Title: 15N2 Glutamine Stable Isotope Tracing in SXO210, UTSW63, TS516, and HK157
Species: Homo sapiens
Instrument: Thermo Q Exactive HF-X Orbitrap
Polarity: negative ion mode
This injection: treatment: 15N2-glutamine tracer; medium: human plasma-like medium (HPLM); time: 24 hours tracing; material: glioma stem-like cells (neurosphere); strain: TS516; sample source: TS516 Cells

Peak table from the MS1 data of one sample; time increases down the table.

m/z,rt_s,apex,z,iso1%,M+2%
267.029,553,9.6e4,-,-,-
215.067,553,8.5e4,-,-,-
169.031,553,8.5e4,-,-,-
291.177,553,7.8e4,-,-,-
176.943,553,6.9e4,-,-,-
237.989,553,6.4e4,-,-,-
168.986,553,6.3e4,-,-,-
298.861,553,6.1e4,-,-,-
109.942,553,5.8e4,-,-,-
199.947,553,4.8e4,-,-,-
492.932,553,4.5e4,-,-,-
234.913,554,7.7e5,-,-,-
252.924,554,7.7e5,-,-,-
140.917,554,2.6e5,-,-,-
330.901,554,1.9e5,-,-,-
122.907,554,1.4e5,-,-,-
78.972,554,1.3e5,-,-,-
258.946,554,1.2e5,-,-,-
139.007,554,1.1e5,-,-,-
175.946,554,1.1e5,-,-,-
235.913,554,1.1e5,-,-,-
253.924,554,9.3e4,-,-,-
155.010,554,8.9e4,-,-,-
297.153,554,7.8e4,-,-,-
168.949,554,7.7e4,-,-,-
372.858,554,6.1e4,-,-,-
139.938,554,6.1e4,-,-,-
347.059,554,5.4e4,-,-,-
254.921,554,4.6e4,-,-,-
338.066,554,4.3e4,-,-,-
312.891,555,3.5e5,-,-,-
277.033,555,2.1e5,-,-,-
294.880,555,1.3e5,-,-,-
338.887,555,9.0e4,-,-,-
238.894,555,8.0e4,-,-,-
218.895,555,6.8e4,-,-,-
277.184,555,5.2e4,-,-,-
421.066,555,4.5e4,-,-,-
208.065,556,1.1e5,-,-,-
141.020,556,7.0e4,-,-,-
315.960,556,6.9e4,-,-,-
339.200,556,6.5e4,-,-,-
411.948,556,5.7e4,-,-,-
385.113,556,5.1e4,-,-,-
168.993,556,4.8e4,-,-,-
121.004,556,4.6e4,-,-,-
380.869,556,4.3e4,-,-,-
146.046,557,5.8e5,-,-,-
350.103,557,3.8e5,1,14,-
333.971,557,1.8e5,-,-,-
303.003,557,1.7e5,-,-,-
154.928,557,1.4e5,-,-,-
124.007,557,6.6e4,-,-,-
237.091,557,5.5e4,-,-,-
358.869,557,5.4e4,-,-,-
102.056,557,5.3e4,-,-,-
132.946,557,4.9e4,-,-,-
307.074,557,4.6e4,-,-,-
115.999,559,8.2e5,1,3,-
435.119,559,3.7e5,1,18,-
283.029,559,1.4e5,-,-,-
200.954,559,7.8e4,-,-,-
384.830,559,5.8e4,-,-,-
225.018,559,5.7e4,-,-,-
95.025,559,4.6e4,-,-,-
135.031,560,3.2e5,-,-,-
276.949,560,6.6e4,-,-,-
276.866,560,5.5e4,-,-,-
298.070,560,4.4e4,-,-,-
298.931,561,1.9e5,-,-,-
228.983,561,1.7e5,-,-,-
260.975,561,1.1e5,-,-,-
380.935,561,6.1e4,-,-,-
154.026,562,6.4e5,-,-,-
110.036,562,3.9e5,-,-,-
103.003,562,3.4e5,-,-,-
361.007,562,1.6e5,-,-,-
360.869,562,5.0e4,-,-,-
408.891,562,4.5e4,-,-,-
360.011,562,4.5e4,-,-,-
101.024,563,6.7e5,-,-,-
229.041,563,2.0e5,-,-,-
335.048,563,1.8e5,-,-,-
229.054,563,1.2e5,-,-,-
213.018,563,5.7e4,-,-,-
425.080,564,5.8e5,1,14,9
208.934,564,4.3e5,-,-,-
289.033,564,1.7e5,-,-,-
282.957,564,1.2e5,-,-,-
93.009,564,9.6e4,-,-,-
168.949,564,9.5e4,-,-,-
137.996,564,7.6e4,-,-,-
96.952,564,6.6e4,-,-,-
88.988,564,4.6e4,-,-,-
135.031,566,5.2e5,1,5,-
210.931,566,1.7e5,-,-,-
447.063,566,1.1e5,-,-,-
202.037,566,9.1e4,-,-,-
159.031,566,6.9e4,-,-,-
235.953,566,5.5e4,-,-,-
330.034,566,5.3e4,-,-,-
267.004,566,4.4e4,-,-,-
294.906,567,5.0e4,-,-,-
385.957,567,4.3e4,-,-,-
230.045,568,4.2e5,1,10,-
228.983,568,2.4e5,-,-,-
133.011,569,2.0e5,-,-,-
196.013,569,6.7e4,-,-,-
71.014,570,3.3e5,-,-,-
252.973,570,1.3e5,-,-,-
236.999,570,9.1e4,-,-,-
96.977,570,6.3e4,-,-,-
149.994,570,4.5e4,-,-,-
72.993,571,2.7e5,-,-,-
321.063,571,2.0e5,-,-,-
275.021,571,1.4e5,-,-,-
289.017,571,7.1e4,-,-,-
308.992,571,6.5e4,-,-,-
170.970,571,5.5e4,-,-,-
74.033,571,5.3e4,-,-,-
614.241,571,4.8e4,-,-,-
316.969,571,4.6e4,-,-,-
154.996,573,1.3e5,-,-,-
237.987,573,1.2e5,-,-,-
315.964,573,1.1e5,-,-,-
320.067,573,5.4e4,-,-,-
391.946,573,4.9e4,-,-,-
132.985,574,7.4e5,1,4,-
313.969,574,3.2e5,-,-,-
199.969,574,3.0e5,-,-,-
392.942,574,1.5e5,-,-,-
535.037,574,8.7e4,-,-,-
316.962,574,7.5e4,-,-,-
722.962,574,6.2e4,-,-,-
755.075,574,4.3e4,-,-,-
235.991,575,5.9e5,-,-,-
384.032,575,3.6e5,1,16,-
603.003,575,2.9e5,1,21,-
377.033,575,7.2e4,-,-,-
587.029,576,5.7e5,1,19,6
139.999,576,2.3e5,-,-,-
400.006,576,1.8e5,-,-,-
624.985,576,1.3e5,-,-,-
482.009,576,1.2e5,-,-,-
466.035,576,9.5e4,-,-,-
363.048,576,9.0e4,-,-,-
706.989,576,8.0e4,-,-,-
282.020,576,6.7e4,-,-,-
503.991,576,5.1e4,-,-,-
119.011,576,5.1e4,-,-,-
519.965,576,4.9e4,-,-,-
308.072,576,4.8e4,-,-,-
78.959,577,1.0e6,-,-,-
291.083,577,5.5e5,1,9,-
319.043,577,9.7e4,-,-,-
440.028,577,9.4e4,-,-,-
685.007,577,6.7e4,-,-,-
282.033,577,4.6e4,-,-,-
259.022,578,3.8e5,-,-,-
182.996,578,1.8e5,-,-,-
609.012,578,1.1e5,-,-,-
241.012,578,7.9e4,-,-,-
194.997,578,7.3e4,-,-,-
137.998,580,2.3e5,-,-,-
120.971,580,7.3e4,-,-,-
536.068,580,6.9e4,-,-,-
356.898,580,5.6e4,-,-,-
94.982,581,7.3e4,-,-,-
128.010,583,1.7e5,-,-,-
275.088,584,3.0e5,-,-,-
135.031,585,4.8e4,-,-,-
78.959,587,7.9e5,-,-,-
209.934,587,6.8e4,-,-,-
384.960,587,5.8e4,-,-,-
116.928,588,2.2e5,-,-,-
302.890,588,6.0e4,-,-,-
224.851,588,4.5e4,-,-,-
208.934,589,7.5e5,-,-,-
116.972,589,1.6e5,-,-,-
152.986,589,1.4e5,-,-,-
418.901,589,4.3e4,-,-,-
215.033,590,7.5e5,-,-,-
542.220,590,7.0e4,-,-,-
254.961,590,6.5e4,-,-,-
366.986,590,4.8e4,-,-,-
132.030,593,2.6e5,-,-,-
175.036,593,2.4e5,-,-,-
276.931,593,7.6e4,-,-,-
156.991,595,7.0e5,-,-,-
139.007,595,7.8e4,-,-,-
174.992,595,4.9e4,-,-,-
338.066,596,3.7e5,1,10,-
116.928,596,2.3e5,-,-,-
134.047,596,8.9e4,-,-,-
263.475,597,1.9e5,2,21,-
549.952,597,1.1e5,-,-,-
649.101,597,1.0e5,1,29,-
655.109,597,9.8e4,1,23,-
565.926,597,8.5e4,-,-,-
168.985,597,7.4e4,-,-,-
693.065,597,6.5e4,-,-,-
306.066,597,6.2e4,-,-,-
677.091,597,5.8e4,-,-,-
742.069,597,5.5e4,-,-,-
335.902,597,5.3e4,-,-,-
427.025,597,4.4e4,-,-,-
200.986,597,4.3e4,-,-,-
261.073,598,6.3e5,1,10,-
343.995,598,4.8e5,1,10,-
305.068,598,4.4e5,2,24,-
527.970,598,2.9e5,1,14,-
633.127,598,2.8e5,1,23,-
291.083,598,2.4e5,-,-,-
587.979,598,1.7e5,1,22,-
543.944,598,1.3e5,-,-,-
671.083,598,1.0e5,1,22,-
333.971,598,8.7e4,-,-,-
210.007,598,8.3e4,-,-,-
272.088,598,7.6e4,-,-,-
527.958,598,6.8e4,-,-,-
625.936,598,4.7e4,-,-,-
293.486,600,1.1e5,-,-,-
195.992,600,8.1e4,-,-,-
169.031,600,7.8e4,-,-,-
620.020,600,7.4e4,-,-,-
323.028,600,5.2e4,-,-,-
174.040,601,4.4e5,-,-,-
146.046,601,2.8e5,-,-,-
76.970,601,2.0e5,-,-,-
157.999,601,1.4e5,-,-,-
241.980,601,1.3e5,-,-,-
145.062,601,7.0e4,-,-,-
156.991,602,6.2e5,-,-,-
208.065,602,1.1e5,-,-,-
440.950,602,8.2e4,-,-,-
116.928,603,2.8e5,-,-,-
424.977,603,1.6e5,-,-,-
446.959,603,4.5e4,-,-,-
236.023,604,7.7e5,1,6,-
462.932,604,5.0e4,-,-,-
180.952,604,4.8e4,-,-,-
297.153,604,4.5e4,-,-,-
156.991,605,6.5e5,-,-,-
210.931,605,2.8e5,-,-,-
168.031,605,4.3e4,-,-,-
262.955,607,1.7e5,-,-,-
195.008,607,5.5e4,-,-,-
259.920,607,4.5e4,-,-,-
224.851,608,4.8e4,-,-,-
588.075,609,1.5e5,1,14,-
142.929,610,6.9e4,-,-,-
156.991,611,6.9e5,1,5,-
340.924,611,1.1e5,-,-,-
168.948,611,9.5e4,-,-,-
292.891,611,6.9e4,-,-,-
310.914,611,6.5e4,-,-,-
140.985,611,5.2e4,-,-,-
384.893,611,4.3e4,-,-,-
402.011,613,2.3e5,1,12,-
288.909,613,6.6e4,-,-,-
278.928,613,6.3e4,-,-,-
176.983,613,4.7e4,-,-,-
423.993,613,4.4e4,-,-,-
116.928,614,3.3e5,-,-,-
258.921,614,2.2e5,-,-,-
302.947,614,8.5e4,-,-,-
204.913,614,7.1e4,-,-,-
286.916,614,5.8e4,-,-,-
242.051,614,4.3e4,-,-,-
185.010,615,8.6e5,-,-,-
156.991,615,7.4e5,-,-,-
124.999,615,6.5e5,-,-,-
154.947,615,5.7e5,-,-,-
232.924,615,3.7e5,-,-,-
72.993,615,2.6e5,-,-,-
217.029,615,2.5e5,-,-,-
173.957,615,2.4e5,-,-,-
181.009,615,2.3e5,-,-,-
232.979,615,2.0e5,-,-,-
220.944,615,1.9e5,-,-,-
286.912,615,1.5e5,-,-,-
225.005,615,1.3e5,-,-,-
204.970,615,1.2e5,-,-,-
220.887,615,9.7e4,-,-,-
344.958,615,7.6e4,-,-,-
196.983,615,6.7e4,-,-,-
286.973,615,5.5e4,-,-,-
233.924,615,5.3e4,-,-,-
313.931,615,5.1e4,-,-,-
181.000,616,2.6e5,-,-,-
246.981,616,1.5e5,-,-,-
174.954,616,1.4e5,-,-,-
235.953,616,1.3e5,-,-,-
275.088,616,7.1e4,-,-,-
318.921,616,5.7e4,-,-,-
170.991,616,4.9e4,-,-,-
119.059,616,4.5e4,-,-,-
310.902,616,4.3e4,-,-,-
328.984,617,6.5e4,-,-,-
155.947,617,4.7e4,-,-,-
370.881,618,6.2e4,-,-,-
216.036,618,5.2e4,-,-,-
360.932,618,4.6e4,-,-,-
176.994,620,5.4e4,-,-,-
328.925,621,2.1e5,-,-,-
325.065,622,8.8e5,1,11,-
363.021,622,2.5e5,1,13,-
347.047,622,2.3e5,-,-,-
445.024,622,8.9e4,-,-,-
158.009,622,7.4e4,-,-,-
429.050,622,6.8e4,-,-,-
257.924,622,6.6e4,-,-,-
460.998,622,6.5e4,-,-,-
209.976,622,5.9e4,-,-,-
384.834,622,4.5e4,-,-,-
192.911,622,4.4e4,-,-,-
261.072,623,7.0e5,1,10,-
194.906,623,6.9e5,-,-,-
96.009,623,5.0e5,-,-,-
341.039,623,4.0e5,1,11,-
146.046,623,2.7e5,-,-,-
210.972,623,2.6e5,-,-,-
226.035,623,1.4e5,-,-,-
198.954,623,1.3e5,-,-,-
241.083,623,1.0e5,-,-,-
113.035,623,7.5e4,-,-,-
149.009,623,7.4e4,-,-,-
102.056,623,5.9e4,-,-,-
132.995,623,5.9e4,-,-,-
155.046,623,5.7e4,-,-,-
236.988,623,5.5e4,-,-,-
337.898,623,4.3e4,-,-,-
288.949,624,8.0e5,-,-,-
291.083,624,5.5e5,-,-,-
247.057,624,5.3e5,-,-,-
287.953,624,2.0e5,-,-,-
403.008,624,1.9e5,-,-,-
460.988,624,1.8e5,-,-,-
445.014,624,1.5e5,-,-,-
270.939,624,1.4e5,-,-,-
366.926,624,1.3e5,-,-,-
482.970,624,1.2e5,-,-,-
439.006,624,1.1e5,-,-,-
204.989,624,1.0e5,-,-,-
304.080,624,9.8e4,-,-,-
289.949,624,8.2e4,-,-,-
232.893,624,7.4e4,-,-,-
504.952,624,5.9e4,-,-,-
198.991,624,5.2e4,-,-,-
466.996,624,4.4e4,-,-,-
423.032,625,3.2e5,-,-,-
580.937,625,6.9e4,-,-,-
300.892,625,4.3e4,-,-,-
168.981,627,5.9e5,-,-,-
178.963,627,1.8e5,-,-,-
604.070,627,1.4e5,-,-,-
592.731,627,1.1e5,-,-,-
374.824,627,9.2e4,-,-,-
542.982,627,8.6e4,-,-,-
278.911,627,7.0e4,-,-,-
342.876,627,5.6e4,-,-,-
95.952,627,5.2e4,-,-,-
270.839,627,5.1e4,-,-,-
120.938,627,4.4e4,-,-,-
118.942,628,8.6e5,-,-,-
336.859,628,4.3e5,-,-,-
200.945,628,3.9e5,-,-,-
97.959,628,3.6e5,-,-,-
218.944,628,3.1e5,-,-,-
238.891,628,3.1e5,-,-,-
352.833,628,3.0e5,-,-,-
134.916,628,2.8e5,-,-,-
218.905,628,2.6e5,-,-,-
254.865,628,2.6e5,-,-,-
176.917,628,2.6e5,-,-,-
472.782,628,2.3e5,-,-,-
374.814,628,2.2e5,-,-,-
196.931,628,2.2e5,-,-,-
196.885,628,2.0e5,-,-,-
195.927,628,1.9e5,-,-,-
312.894,628,1.8e5,-,-,-
456.808,628,1.8e5,-,-,-
175.937,628,1.8e5,-,-,-
488.756,628,1.4e5,-,-,-
236.883,628,1.0e5,-,-,-
217.948,628,9.5e4,-,-,-
134.047,628,9.2e4,-,-,-
494.763,628,6.5e4,-,-,-
218.885,628,6.1e4,-,-,-
294.887,628,6.0e4,-,-,-
478.789,628,5.9e4,-,-,-
256.911,628,5.8e4,-,-,-
430.863,628,5.8e4,-,-,-
385.110,628,5.7e4,-,-,-
294.993,628,5.7e4,-,-,-
233.982,628,5.5e4,-,-,-
510.737,628,5.4e4,-,-,-
217.908,628,4.7e4,-,-,-
98.974,628,4.6e4,-,-,-
426.997,628,4.5e4,-,-,-
